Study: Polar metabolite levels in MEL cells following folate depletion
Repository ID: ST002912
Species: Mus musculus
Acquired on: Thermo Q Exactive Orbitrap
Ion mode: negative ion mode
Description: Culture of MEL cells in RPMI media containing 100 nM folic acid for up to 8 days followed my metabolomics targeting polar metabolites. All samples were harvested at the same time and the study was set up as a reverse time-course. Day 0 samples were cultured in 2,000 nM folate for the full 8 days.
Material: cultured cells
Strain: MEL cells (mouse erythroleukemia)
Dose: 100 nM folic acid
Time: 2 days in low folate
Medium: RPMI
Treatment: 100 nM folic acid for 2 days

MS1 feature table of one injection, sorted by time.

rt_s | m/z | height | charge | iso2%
116 | 123.057 | 6.2e4 | - | -
116 | 495.261 | 5.2e4 | - | -
116 | 215.130 | 5.0e4 | - | -
116 | 113.000 | 4.9e4 | - | -
118 | 209.095 | 2.1e5 | - | -
118 | 480.312 | 1.8e5 | - | -
118 | 155.108 | 1.7e5 | - | -
118 | 258.118 | 1.4e5 | - | -
118 | 470.256 | 1.3e5 | - | -
118 | 381.206 | 1.2e5 | - | -
118 | 268.193 | 1.0e5 | - | -
118 | 469.248 | 1.0e5 | - | -
118 | 183.140 | 7.4e4 | - | -
118 | 247.631 | 6.7e4 | - | -
118 | 112.041 | 5.3e4 | - | -
119 | 554.313 | 5.3e5 | 1 | -
119 | 228.198 | 4.3e5 | - | -
119 | 528.296 | 3.8e5 | 1 | -
119 | 149.010 | 3.7e5 | - | -
119 | 281.060 | 1.9e5 | - | -
119 | 249.033 | 1.6e5 | - | -
119 | 201.023 | 1.1e5 | - | -
119 | 270.208 | 9.2e4 | - | -
119 | 199.135 | 8.9e4 | - | -
119 | 215.166 | 8.1e4 | - | -
119 | 958.524 | 7.1e4 | - | -
119 | 698.519 | 6.0e4 | - | -
119 | 483.262 | 5.5e4 | - | -
121 | 130.932 | 4.5e5 | - | -
121 | 202.091 | 3.4e5 | - | -
121 | 149.098 | 1.3e5 | - | -
121 | 177.093 | 1.3e5 | - | -
121 | 214.182 | 1.2e5 | - | -
121 | 153.093 | 8.8e4 | - | -
121 | 319.214 | 7.0e4 | - | -
121 | 311.151 | 6.6e4 | - | -
121 | 81.046 | 6.0e4 | - | -
121 | 301.203 | 5.4e4 | - | -
122 | 283.192 | 3.2e5 | - | -
122 | 425.233 | 1.6e5 | - | -
122 | 199.044 | 9.3e4 | - | -
122 | 156.067 | 7.5e4 | - | -
122 | 227.130 | 7.1e4 | - | -
122 | 298.276 | 6.5e4 | - | -
122 | 116.036 | 5.6e4 | - | -
122 | 327.219 | 5.1e4 | - | -
124 | 240.161 | 4.7e5 | - | -
124 | 96.978 | 4.7e5 | - | -
124 | 301.159 | 3.2e5 | 1 | -
124 | 178.067 | 1.6e5 | - | -
125 | 141.093 | 4.1e5 | - | -
125 | 303.139 | 2.4e5 | - | -
125 | 89.043 | 2.1e5 | - | -
125 | 169.124 | 1.5e5 | - | -
125 | 341.283 | 7.5e4 | - | -
125 | 163.077 | 7.4e4 | - | -
126 | 106.041 | 5.6e5 | - | -
126 | 132.057 | 5.0e5 | - | -
126 | 107.037 | 4.0e5 | - | -
126 | 145.052 | 3.4e5 | - | -
126 | 121.052 | 2.9e5 | - | -
126 | 109.041 | 2.6e5 | - | -
126 | 291.182 | 2.5e5 | - | -
126 | 151.113 | 2.3e5 | - | -
126 | 195.103 | 2.2e5 | - | -
126 | 157.052 | 1.7e5 | - | -
126 | 148.052 | 1.7e5 | - | -
126 | 239.141 | 1.7e5 | - | -
126 | 154.948 | 1.6e5 | - | -
126 | 159.068 | 1.6e5 | - | -
126 | 331.142 | 1.5e5 | - | -
126 | 136.052 | 1.5e5 | - | -
126 | 185.119 | 1.4e5 | - | -
126 | 120.057 | 1.4e5 | - | -
126 | 173.958 | 1.4e5 | - | -
126 | 277.157 | 1.3e5 | - | -
126 | 239.093 | 1.3e5 | - | -
126 | 256.102 | 9.8e4 | - | -
126 | 145.124 | 8.7e4 | - | -
126 | 238.109 | 8.6e4 | - | -
126 | 124.052 | 8.4e4 | - | -
126 | 500.264 | 8.0e4 | - | -
126 | 170.083 | 8.0e4 | - | -
126 | 269.177 | 7.9e4 | - | -
126 | 167.108 | 7.8e4 | - | -
126 | 125.900 | 7.6e4 | - | -
126 | 139.077 | 7.1e4 | - | -
126 | 284.196 | 5.1e4 | - | -
126 | 91.030 | 4.6e4 | - | -
128 | 188.076 | 1.2e5 | - | -
128 | 213.114 | 1.1e5 | - | -
128 | 244.906 | 3.9e4 | - | -
129 | 171.103 | 4.1e5 | - | -
129 | 228.161 | 3.8e5 | - | -
129 | 243.172 | 3.5e5 | - | -
129 | 215.111 | 2.5e5 | - | -
129 | 262.627 | 2.0e5 | 2 | -
129 | 526.261 | 1.5e5 | - | -
129 | 195.030 | 1.3e5 | - | -
129 | 524.245 | 1.2e5 | - | -
129 | 159.085 | 9.3e4 | - | -
129 | 263.635 | 9.0e4 | - | -
129 | 94.984 | 8.7e4 | - | -
129 | 165.093 | 6.4e4 | - | -
129 | 170.119 | 6.4e4 | - | -
129 | 125.061 | 5.5e4 | - | -
129 | 226.109 | 4.7e4 | - | -
129 | 151.077 | 4.6e4 | - | -
129 | 229.145 | 4.2e4 | - | -
131 | 127.077 | 4.6e5 | - | -
131 | 111.045 | 4.2e5 | - | -
131 | 344.037 | 3.6e5 | 2 | -
131 | 145.088 | 2.0e5 | - | -
131 | 360.241 | 2.0e5 | - | -
131 | 152.535 | 1.9e5 | - | -
131 | 237.078 | 1.8e5 | - | -
131 | 192.043 | 1.5e5 | - | -
131 | 376.227 | 1.5e5 | - | -
131 | 183.103 | 1.5e5 | - | -
131 | 339.141 | 1.4e5 | - | -
131 | 199.098 | 1.2e5 | - | -
131 | 201.114 | 1.2e5 | - | -
131 | 501.667 | 1.2e5 | - | -
131 | 285.127 | 1.1e5 | - | -
131 | 500.659 | 1.1e5 | - | -
131 | 514.675 | 9.0e4 | - | -
131 | 196.026 | 8.2e4 | - | -
131 | 338.133 | 6.9e4 | - | -
131 | 78.959 | 6.7e4 | - | -
131 | 380.258 | 6.3e4 | - | -
131 | 306.078 | 6.1e4 | - | -
131 | 152.072 | 5.3e4 | - | -
131 | 215.129 | 5.0e4 | - | -
131 | 281.177 | 4.6e4 | - | -
131 | 210.114 | 4.1e4 | - | -
132 | 157.088 | 5.2e5 | - | -
132 | 241.145 | 5.2e5 | - | -
132 | 207.013 | 4.7e5 | 1 | -
132 | 216.071 | 2.9e5 | - | -
132 | 486.230 | 2.8e5 | - | -
132 | 236.093 | 2.7e5 | - | -
132 | 398.160 | 2.6e5 | - | -
132 | 381.125 | 2.5e5 | - | -
132 | 242.611 | 2.4e5 | - | -
132 | 149.061 | 2.3e5 | - | -
132 | 238.129 | 2.0e5 | - | -
132 | 179.036 | 2.0e5 | - | -
132 | 173.119 | 2.0e5 | - | -
132 | 487.651 | 1.9e5 | - | -
132 | 159.103 | 1.8e5 | - | -
132 | 229.157 | 1.8e5 | - | -
132 | 174.060 | 1.7e5 | - | -
132 | 372.158 | 1.3e5 | - | -
132 | 453.236 | 1.1e5 | - | -
132 | 169.088 | 1.1e5 | - | -
132 | 350.212 | 9.9e4 | - | -
132 | 227.093 | 9.5e4 | - | -
132 | 215.093 | 9.3e4 | - | -
132 | 135.046 | 8.8e4 | - | -
132 | 244.120 | 8.0e4 | - | -
132 | 201.078 | 7.3e4 | - | -
132 | 213.078 | 7.1e4 | - | -
132 | 243.088 | 6.7e4 | - | -
132 | 197.083 | 5.8e4 | - | -
132 | 199.062 | 5.8e4 | - | -
132 | 258.172 | 5.5e4 | - | -
132 | 313.131 | 5.3e4 | - | -
132 | 752.555 | 5.2e4 | - | -
132 | 849.611 | 4.6e4 | - | -
134 | 125.900 | 8.5e4 | - | -
134 | 261.135 | 7.0e4 | - | -
135 | 448.214 | 1.0e5 | - | -
135 | 245.104 | 3.0e4 | - | -
137 | 146.025 | 6.7e4 | - | -
137 | 120.973 | 6.6e4 | - | -
137 | 873.677 | 5.9e4 | - | -
137 | 764.571 | 3.4e4 | - | -
137 | 831.601 | 3.1e4 | - | -
138 | 182.046 | 3.4e4 | - | -
138 | 154.960 | 3.2e4 | - | -
139 | 143.916 | 5.2e4 | - | -
139 | 184.098 | 3.2e4 | - | -
141 | 129.061 | 9.9e4 | - | -
141 | 93.035 | 8.7e4 | - | -
141 | 129.063 | 3.4e4 | - | -
141 | 105.056 | 3.3e4 | - | -
142 | 144.046 | 5.1e4 | - | -
142 | 133.051 | 3.1e4 | - | -
144 | 193.109 | 8.6e4 | - | -
144 | 166.015 | 4.1e4 | - | -
144 | 871.663 | 3.4e4 | - | -
144 | 162.024 | 3.3e4 | - | -
144 | 874.681 | 3.3e4 | - | -
144 | 153.093 | 3.1e4 | - | -
144 | 126.056 | 3.0e4 | - | -
145 | 199.008 | 1.4e5 | - | -
145 | 125.900 | 9.5e4 | - | -
145 | 124.052 | 3.6e4 | - | -
147 | 203.003 | 2.3e5 | - | -
147 | 327.192 | 3.0e4 | - | -
